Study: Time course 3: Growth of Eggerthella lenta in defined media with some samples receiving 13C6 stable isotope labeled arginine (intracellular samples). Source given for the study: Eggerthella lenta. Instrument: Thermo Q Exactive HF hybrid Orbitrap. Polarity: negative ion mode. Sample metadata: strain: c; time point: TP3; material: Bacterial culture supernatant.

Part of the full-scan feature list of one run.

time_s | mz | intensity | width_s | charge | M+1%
339 | 358.8466 | 1.3e4 | 73 | - | -
339 | 100.9049 | 1.1e4 | 3 | - | -
340 | 146.9058 | 1.5e4 | 28 | - | -
340 | 175.9208 | 1.1e4 | 43 | - | -
340 | 231.8712 | 1.1e4 | 37 | - | -
341 | 90.9877 | 5.1e4 | 11 | - | -
341 | 91.0075 | 2.4e4 | 7 | - | -
341 | 189.8115 | 1.9e4 | 14 | - | -
341 | 146.9326 | 1.7e4 | 31 | - | -
342 | 113.0088 | 1.3e4 | 4 | - | -
343 | 191.8626 | 1.2e4 | 20 | - | -
344 | 96.9602 | 3.8e4 | 110 | - | -
344 | 189.8661 | 2.1e4 | 8 | - | -
344 | 189.9045 | 1.9e4 | 4 | - | -
344 | 387.8428 | 1.8e4 | 74 | - | -
344 | 214.8218 | 1.4e4 | 18 | - | -
344 | 100.9050 | 1.2e4 | 10 | - | -
345 | 288.0889 | 2.4e4 | 3 | - | -
345 | 212.1304 | 2.1e4 | 20 | - | -
345 | 214.9362 | 1.5e4 | 15 | - | -
346 | 366.0318 | 2.3e4 | 4 | - | -
346 | 283.0971 | 2.3e4 | 4 | - | -
346 | 305.0792 | 2.1e4 | 3 | - | -
346 | 187.8709 | 1.9e4 | 63 | - | -
346 | 117.0423 | 1.4e4 | 30 | - | -
346 | 124.9550 | 1.1e4 | 16 | - | -
347 | 91.0193 | 5.4e4 | 8 | - | -
347 | 84.0091 | 3.5e4 | 58 | - | -
347 | 189.9072 | 2.1e4 | 39 | - | -
347 | 146.9717 | 1.8e4 | 16 | - | -
347 | 190.9755 | 1.8e4 | 18 | - | -
347 | 124.0404 | 1.2e4 | 6 | - | -
347 | 209.8820 | 1.2e4 | 23 | - | -
349 | 167.8890 | 2.0e4 | 38 | - | -
349 | 132.8956 | 1.2e4 | 25 | - | -
349 | 128.0375 | 1.2e4 | 14 | - | -
350 | 111.0200 | 1.3e5 | 5 | - | -
350 | 194.9064 | 1.4e4 | 34 | - | -
350 | 158.0460 | 1.3e4 | 14 | - | -
350 | 128.0087 | 1.2e4 | 23 | - | -
350 | 170.0459 | 1.1e4 | 18 | - | -
351 | 91.0084 | 1.8e4 | 4 | - | -
351 | 187.8530 | 1.6e4 | 10 | - | -
352 | 94.9808 | 7.9e4 | 6 | - | -
352 | 212.0174 | 2.2e4 | 19 | - | -
353 | 100.9044 | 1.2e4 | 14 | - | -
353 | 148.0438 | 4.1e4 | 109 | - | -
353 | 212.0634 | 1.4e4 | 10 | - | -
353 | 260.9163 | 1.1e4 | 14 | - | -
355 | 162.8007 | 1.6e4 | 13 | - | -
356 | 111.0200 | 1.1e5 | 5 | - | -
356 | 187.8143 | 3.2e4 | 13 | - | -
356 | 112.9632 | 2.1e4 | 13 | - | -
356 | 189.8098 | 2.1e4 | 17 | - | -
357 | 113.0084 | 1.8e4 | 15 | - | -
359 | 212.0872 | 1.2e4 | 8 | - | -
359 | 386.8416 | 1.4e5 | 110 | - | -
359 | 146.9710 | 1.9e4 | 11 | - | -
360 | 212.0211 | 1.7e4 | 5 | - | -
360 | 112.9645 | 1.7e4 | 5 | - | -
360 | 190.8821 | 1.2e4 | 5 | - | -
362 | 128.0620 | 1.2e4 | 34 | - | -
362 | 128.0376 | 1.2e4 | 15 | - | -
363 | 90.9869 | 3.5e4 | 4 | - | -
365 | 160.8808 | 2.2e4 | 11 | - | -
365 | 189.8658 | 1.8e4 | 10 | - | -
365 | 130.0510 | 1.5e5 | 26 | - | -
365 | 111.0200 | 1.4e5 | 17 | - | -
365 | 258.9160 | 9.8e4 | 121 | - | -
365 | 340.8359 | 5.4e4 | 115 | - | -
365 | 258.0807 | 2.0e4 | 8 | - | -
365 | 103.0401 | 1.4e4 | 18 | - | -
366 | 128.8781 | 8.1e4 | 48 | - | -
366 | 187.8126 | 3.9e4 | 5 | - | -
366 | 187.8510 | 2.2e4 | 35 | - | -
366 | 384.8463 | 2.2e4 | 31 | - | -
366 | 146.9326 | 1.7e4 | 23 | - | -
366 | 190.8789 | 1.7e4 | 7 | - | -
366 | 191.9284 | 1.7e4 | 8 | - | -
366 | 214.8245 | 1.4e4 | 13 | - | -
366 | 343.8937 | 1.2e4 | 32 | - | -
366 | 146.9057 | 1.1e4 | 15 | - | -
367 | 140.9861 | 7.6e4 | 14 | - | -
367 | 214.8201 | 1.2e4 | 11 | - | -
368 | 130.9574 | 1.2e4 | 23 | - | -
368 | 147.9630 | 1.2e4 | 66 | - | -
369 | 170.9969 | 1.3e5 | 5 | - | -
369 | 187.8710 | 2.3e4 | 15 | - | -
369 | 189.8674 | 1.9e4 | 11 | - | -
369 | 214.9381 | 1.5e4 | 35 | - | -
369 | 400.7920 | 1.2e4 | 8 | - | -
369 | 191.8626 | 1.1e4 | 23 | - | -
370 | 116.0254 | 2.4e4 | 29 | - | -
370 | 117.0751 | 1.1e4 | 40 | - | -
371 | 91.0194 | 5.5e4 | 23 | - | -
371 | 212.1310 | 2.2e4 | 9 | - | -
371 | 119.0170 | 2.0e4 | 55 | - | -
371 | 190.9773 | 1.6e4 | 35 | - | -
372 | 212.0634 | 1.3e4 | 14 | - | -
372 | 254.9188 | 1.3e4 | 46 | - | -
